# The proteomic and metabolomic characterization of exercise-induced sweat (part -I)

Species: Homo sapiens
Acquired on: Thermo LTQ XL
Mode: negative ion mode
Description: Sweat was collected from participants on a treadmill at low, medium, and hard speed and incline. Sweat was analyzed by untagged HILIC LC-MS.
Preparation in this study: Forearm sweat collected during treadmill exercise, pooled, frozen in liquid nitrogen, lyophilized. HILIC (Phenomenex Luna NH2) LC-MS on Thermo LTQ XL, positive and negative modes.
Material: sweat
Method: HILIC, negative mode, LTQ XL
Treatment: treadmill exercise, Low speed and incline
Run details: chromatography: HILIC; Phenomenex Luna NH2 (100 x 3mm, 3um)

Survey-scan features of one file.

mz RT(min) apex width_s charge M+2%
257.071 16.42 3.8e4 3 - -
186.801 16.43 2.8e4 2 - -
121.030 16.45 3.0e4 3 - -
186.816 16.46 2.9e4 3 - -
257.070 16.49 3.5e4 2 - -
257.070 16.58 3.9e4 5 - -
186.805 16.61 4.6e4 2 - -
186.782 16.65 2.3e4 3 - -
257.071 16.66 4.3e4 12 - -
166.014 16.70 2.1e4 2 - -
186.821 16.78 2.6e4 1 - -
257.070 16.85 3.5e4 3 - -
166.014 16.85 2.2e4 1 - -
129.056 16.88 3.4e4 5 - -
186.815 16.90 3.2e4 2 - -
128.960 16.92 3.9e4 11 - -
257.071 16.99 3.9e4 5 - -
129.056 17.02 3.3e4 7 - -
128.960 17.04 3.7e4 11 - -
186.814 17.05 3.2e4 3 - -
129.056 17.09 3.2e4 3 - -
166.015 17.19 2.1e4 1 - -
186.798 17.21 3.4e4 5 - -
186.817 17.22 2.6e4 2 - -
137.009 17.29 2.1e4 2 - -
257.070 17.32 4.1e4 21 - -
129.057 17.33 2.7e4 2 - -
129.057 17.39 3.2e4 3 - -
186.810 17.41 4.7e4 3 - -
128.960 17.45 4.0e4 25 - -
257.070 17.50 4.3e4 12 - -
128.960 17.63 4.3e4 13 - -
129.056 17.63 3.2e4 2 - -
257.071 17.69 4.2e4 5 - -
186.812 17.71 2.8e4 2 - -
135.030 17.71 2.4e4 2 - -
144.992 17.71 1.9e4 2 - -
257.070 17.72 3.7e4 2 - -
129.056 17.82 3.2e4 11 - -
193.054 17.93 2.3e4 2 - -
